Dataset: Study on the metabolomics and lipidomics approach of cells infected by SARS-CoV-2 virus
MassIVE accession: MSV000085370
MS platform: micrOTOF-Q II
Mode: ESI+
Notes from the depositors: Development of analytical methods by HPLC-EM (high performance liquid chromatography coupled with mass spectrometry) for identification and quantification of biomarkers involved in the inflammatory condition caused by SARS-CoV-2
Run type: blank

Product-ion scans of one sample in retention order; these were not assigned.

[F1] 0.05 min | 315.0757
strong (>30%): 245.851 166.443

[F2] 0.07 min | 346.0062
strong (>30%): 302.020
medium (5-30%): 346.008 303.033 300.057 258.029 230.037 143.079 128.946 119.973 112.101 111.082 102.052 99.092 98.969 98.088 97.072
weak (<5%): 302.364 302.275 300.883 269.171 264.958 258.273

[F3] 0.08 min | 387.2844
strong (>30%): 387.282 271.206
medium (5-30%): 355.016 346.011 335.016 291.038 289.205 272.196 266.004 161.130 124.087 123.085 110.068 109.087 105.072 98.891 97.070 95.044
weak (<5%): 302.338 290.171 273.088 271.781

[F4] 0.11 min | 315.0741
strong (>30%): 315.078
medium (5-30%): 109.096 107.087 95.037
weak (<5%): 297.915

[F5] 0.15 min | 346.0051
strong (>30%): 303.018 302.017 111.089
medium (5-30%): 305.018 287.943 258.034 198.057 157.001 149.985 149.094 145.992 131.966 116.003 112.114 111.962 100.947 100.034 99.087 98.074 97.070
weak (<5%): 97.007 90.054

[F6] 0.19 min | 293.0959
strong (>30%): 133.095 132.059 116.050 114.050 102.052
medium (5-30%): 252.883 160.053 134.000 115.044 114.866

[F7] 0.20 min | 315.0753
strong (>30%): 315.078
medium (5-30%): 107.094 98.057

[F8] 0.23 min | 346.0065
strong (>30%): 303.029 302.025 112.098 99.083
medium (5-30%): 346.004 303.129 301.881 301.354 301.006 275.006 259.045 258.033 175.004 156.088 141.981 133.981 113.105 111.102 100.954 98.076 96.956 96.062

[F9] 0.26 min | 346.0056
strong (>30%): 302.025 112.095
medium (5-30%): 346.009 344.226 303.043 288.349 284.296 277.232 258.015 186.080 151.099 132.973 131.972 125.984 116.981 113.961 111.113 102.943 100.951 99.090 98.083 97.074

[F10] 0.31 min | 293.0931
strong (>30%): 160.063 132.060 114.049
medium (5-30%): 269.337 253.752 250.981 117.068 102.040
weak (<5%): 101.006

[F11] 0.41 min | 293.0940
strong (>30%): 293.092 160.063 133.970 133.065 132.070
medium (5-30%): 145.842 102.056 86.027
weak (<5%): 131.969

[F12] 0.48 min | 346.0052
strong (>30%): 302.022 112.100
medium (5-30%): 303.281 303.025 301.853 283.249 269.997 259.034 258.041 184.993 157.013 148.993 131.972 114.021 112.893 111.099 100.085 99.121 97.061 90.940
weak (<5%): 343.067 133.939

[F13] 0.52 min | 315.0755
strong (>30%): 315.079
medium (5-30%): 298.003 103.051
weak (<5%): 99.905

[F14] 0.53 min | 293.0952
strong (>30%): 132.071 114.054
medium (5-30%): 261.977 176.186 160.055 115.048 103.055 96.033
weak (<5%): 236.062 104.110

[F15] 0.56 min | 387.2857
strong (>30%): 356.031 351.259 351.018 329.839 272.186 271.207 173.141 147.117 129.056 116.944 110.101 109.073 97.059
medium (5-30%): 370.865 337.010 335.175 326.115 290.215 287.189 272.878 270.965 267.084

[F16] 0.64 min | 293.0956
strong (>30%): 160.060 132.064
medium (5-30%): 207.979 115.964 114.060 101.000 52.069

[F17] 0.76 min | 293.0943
strong (>30%): 293.092 132.065 114.047
medium (5-30%): 260.152 160.062 134.055 113.981 105.062
weak (<5%): 182.007 159.967 144.012

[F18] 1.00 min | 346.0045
strong (>30%): 302.020 112.098
medium (5-30%): 346.002 303.018 301.091 258.027 229.079 171.979 156.972 154.044 142.995 132.981 130.962 116.056 113.017 111.091 98.077 97.070 95.055
weak (<5%): 303.944 258.275 149.135

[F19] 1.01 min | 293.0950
strong (>30%): 293.099 133.067 132.062 114.051
medium (5-30%): 220.213 161.045 115.959 101.985 101.047

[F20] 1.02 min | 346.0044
strong (>30%): 303.022 302.021 258.039 112.097 111.093 97.078
medium (5-30%): 335.958 304.026 258.780 256.043 220.118 166.002 157.010 145.996 143.981 134.996 133.062 128.944 112.997 99.939 99.092 98.076

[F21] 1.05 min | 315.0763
strong (>30%): 257.079 116.080 109.092

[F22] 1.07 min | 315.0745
strong (>30%): 289.149 176.024 139.106
medium (5-30%): 289.048

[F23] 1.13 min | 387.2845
strong (>30%): 387.283 97.063
medium (5-30%): 355.018 310.824 290.212 287.255 271.196 139.103 129.045 122.104 121.100 109.059
weak (<5%): 367.371 305.730 253.066 155.095

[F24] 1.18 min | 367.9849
strong (>30%): 329.157 323.999 318.196 264.982
medium (5-30%): 352.333 325.357 325.082 323.901 285.189 273.165 250.906 139.974 105.057
weak (<5%): 214.970

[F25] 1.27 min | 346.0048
strong (>30%): 302.012 115.970
medium (5-30%): 303.004 298.005 285.713 257.747 257.044 212.004 192.813 156.101 130.965 117.990 113.964 113.104 112.109 111.081 102.963 99.940 99.084 98.066 97.952 97.072

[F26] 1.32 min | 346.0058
strong (>30%): 302.022 112.095 97.072
medium (5-30%): 344.010 329.119 303.069 302.795 300.019 294.038 259.072 258.015 257.866 174.987 157.986 136.055 130.062 119.966 113.957 113.074 102.107 82.939
weak (<5%): 258.831

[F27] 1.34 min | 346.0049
strong (>30%): 346.003 302.021 111.084
medium (5-30%): 310.798 303.008 302.725 285.008 258.057 154.015 131.961 117.954 112.102 99.086 97.967
weak (<5%): 301.752 258.319

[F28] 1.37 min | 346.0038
strong (>30%): 302.014 112.102
medium (5-30%): 324.888 309.131 303.011 260.019 258.040 244.005 176.973 156.094 131.967 127.968 113.034 111.087 101.959 98.074 97.067 95.066
weak (<5%): 316.936 301.828 110.020

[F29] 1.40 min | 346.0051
strong (>30%): 302.014 112.100 97.075
medium (5-30%): 303.903 303.022 258.004 257.916 218.179 215.106 133.984 112.013 111.101 109.954 101.958 100.949 97.977
weak (<5%): 302.829 267.790 88.117

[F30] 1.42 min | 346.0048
strong (>30%): 302.032 258.029 112.100
medium (5-30%): 313.107 309.226 303.033 290.067 284.086 284.003 259.041 170.996 150.993 131.969 130.992 129.978 124.897 116.942 114.965 113.965 113.106 99.978 97.976

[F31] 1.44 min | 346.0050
strong (>30%): 302.029 301.050 276.014 258.025 112.097 111.092 99.090 97.070
medium (5-30%): 304.976 303.290 303.017 300.300 300.021 293.211 284.041 216.072 133.985 127.979 111.018 99.946 95.059 85.069

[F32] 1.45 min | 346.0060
strong (>30%): 303.018 302.013 112.100
medium (5-30%): 272.024 259.035 258.034 172.028 159.987 113.986 113.102 102.113 97.074
weak (<5%): 304.055 258.321 116.945 92.952

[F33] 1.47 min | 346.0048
strong (>30%): 302.018 112.091 111.089 99.094 98.076
medium (5-30%): 337.029 303.034 301.807 301.024 296.789 283.998 259.031 258.029 172.023 130.959 129.982 128.968 123.087 102.968 97.076
weak (<5%): 303.278

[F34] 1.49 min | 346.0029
strong (>30%): 302.019 112.104 111.096 97.073
medium (5-30%): 344.168 328.072 307.015 303.733 303.164 303.021 258.108 181.204 153.014 121.951 117.961 115.974 105.032 99.961 97.880 95.054
weak (<5%): 114.077

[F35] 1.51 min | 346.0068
strong (>30%): 302.014 258.034 112.095 111.086 97.074
medium (5-30%): 346.008 321.070 303.013 174.976 171.013 154.962 134.996 99.084 98.078
weak (<5%): 302.813 116.875 113.117

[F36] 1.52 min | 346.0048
strong (>30%): 302.021 112.097 111.086 97.076
medium (5-30%): 321.912 304.002 303.875 303.022 301.044 300.841 264.817 259.062 258.039 256.014 175.008 164.974 134.963 130.980 110.087 101.952 99.096 96.057

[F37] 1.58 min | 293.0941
strong (>30%): 132.061
medium (5-30%): 160.110 74.383
weak (<5%): 146.264

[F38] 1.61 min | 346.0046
strong (>30%): 302.011 112.097
medium (5-30%): 343.052 327.903 317.058 303.021 302.326 301.041 259.015 258.036 186.038 113.103 102.967 97.067
weak (<5%): 343.738 303.744 303.129 297.818 259.159 186.809 158.007 99.083

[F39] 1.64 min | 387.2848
strong (>30%): 387.285
medium (5-30%): 385.426 385.309 385.158 369.256 353.022 337.006 309.048 281.981 271.201 270.050 268.059 145.097 129.052 109.083 97.060
weak (<5%): 351.293 278.221 128.055 101.058 92.995

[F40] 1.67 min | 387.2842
strong (>30%): 387.285 97.060
medium (5-30%): 384.987 371.006 368.084 357.204 347.376 289.326 289.225 273.172 143.908 129.049 105.068 101.056 98.997 96.964 96.077 93.068
weak (<5%): 292.816 271.237

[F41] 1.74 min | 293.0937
strong (>30%): 293.094 160.065 132.066 131.964 102.050
medium (5-30%): 165.202 121.053 116.049 114.052

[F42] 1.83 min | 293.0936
strong (>30%): 293.093 160.050 132.060 114.048 101.051
medium (5-30%): 286.778 241.237 133.975 118.141 115.958 102.048 93.054

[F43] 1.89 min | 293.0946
strong (>30%): 293.093 160.058 151.981 132.060 114.052 102.049
medium (5-30%): 291.175 161.092 115.988

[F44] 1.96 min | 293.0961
strong (>30%): 293.092 160.058 132.064 102.045
medium (5-30%): 247.079 133.080 125.025 122.132 114.056 103.034 64.891
weak (<5%): 229.177 117.969

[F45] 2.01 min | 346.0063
strong (>30%): 303.022 302.024 258.032 112.095
medium (5-30%): 346.007 311.168 300.008 285.296 284.027 259.023 172.997 172.040 153.006 117.991 116.948 115.009 113.099 102.977 99.930 99.073 98.080 97.068

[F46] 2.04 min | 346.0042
strong (>30%): 346.009 302.014 258.028 112.095
medium (5-30%): 316.061 303.033 285.005 277.212 259.034 249.910 230.015 146.076 133.989 132.980 130.991 118.957 116.138 114.951 98.986 97.069 96.064 95.058

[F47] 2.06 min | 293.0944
strong (>30%): 160.061 132.063 115.967 114.050
medium (5-30%): 268.950 131.946 130.884 116.060 113.962 102.061

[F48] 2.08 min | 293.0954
strong (>30%): 133.979 132.062 115.968
medium (5-30%): 262.106 240.800 160.080 134.143 131.941 115.045
weak (<5%): 102.045

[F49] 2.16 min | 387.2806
strong (>30%): 387.284
medium (5-30%): 371.311 357.182 354.003 351.911 348.874 336.947 329.161 323.998 312.941 289.232 273.176 271.261 129.047 119.074 111.051 109.093 97.057
weak (<5%): 370.865 254.060

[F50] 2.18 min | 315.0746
strong (>30%): 178.985 117.063

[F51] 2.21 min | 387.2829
strong (>30%): 387.287 97.062
medium (5-30%): 372.063 338.165 303.018 302.022 283.126 272.969 271.202 265.114 148.886 129.059 112.043 110.064 109.066 105.072 91.047
weak (<5%): 351.272 345.876 276.962 108.987 101.889

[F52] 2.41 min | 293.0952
strong (>30%): 160.058 132.065 114.048
medium (5-30%): 285.089 188.140 161.059 134.052 102.050 54.959
weak (<5%): 140.175 133.978

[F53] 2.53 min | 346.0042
strong (>30%): 302.020 112.106
medium (5-30%): 346.000 328.013 303.017 299.049 258.032 152.960 146.989 142.985 126.971 119.976 114.985 113.098 111.087 100.954 98.081 97.075 84.952
weak (<5%): 302.747 113.983 105.930

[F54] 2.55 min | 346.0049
strong (>30%): 303.012 302.020 112.096 111.092
medium (5-30%): 335.788 304.073 301.917 281.901 258.118 257.880 250.184 248.026 230.030 139.088 131.960 131.010 127.974 116.943 113.910 112.007 102.130 97.070

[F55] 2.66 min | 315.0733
strong (>30%): 315.077
medium (5-30%): 289.070 273.138 270.814

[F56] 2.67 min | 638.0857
strong (>30%): 347.031 293.099
medium (5-30%): 606.919 576.884 550.923 535.070 524.295 518.045 495.018 483.854 475.894 470.919 456.934 442.862 383.954 342.844 330.871 294.089 293.203 277.965 269.007 132.071

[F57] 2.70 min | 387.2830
strong (>30%): 387.288 109.058
medium (5-30%): 367.989 363.935 355.701 355.035 347.013 342.191 271.222 123.083 105.065 99.074 97.055
weak (<5%): 272.202 270.797 108.970 88.982

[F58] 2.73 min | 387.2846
strong (>30%): 355.022 289.209 109.060 97.060
medium (5-30%): 385.176 385.067 370.999 354.034 351.251 342.003 300.870 271.194 253.193 91.046
weak (<5%): 385.393 270.906

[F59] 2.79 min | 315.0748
strong (>30%): 257.003 244.751

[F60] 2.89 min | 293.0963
strong (>30%): 160.069 133.063 132.059 114.056
medium (5-30%): 116.959 116.057 102.049 88.039

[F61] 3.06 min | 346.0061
strong (>30%): 303.020 302.016 258.019 112.103 97.080 95.058
medium (5-30%): 304.329 300.016 273.914 263.237 259.026 205.912 171.987 161.000 133.985 115.976 114.964 113.061 111.078 106.056 99.084 98.086

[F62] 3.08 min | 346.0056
strong (>30%): 302.023 112.103 97.070 95.052
medium (5-30%): 328.002 327.297 327.187 304.038 303.025 301.749 300.029 258.034 161.011 131.003 117.012 114.101 114.017 113.095 99.101 98.970 97.940
weak (<5%): 110.986

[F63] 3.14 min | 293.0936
strong (>30%): 160.058 138.971 132.068 114.053 102.045
medium (5-30%): 131.996 131.940 115.955 101.051 86.056
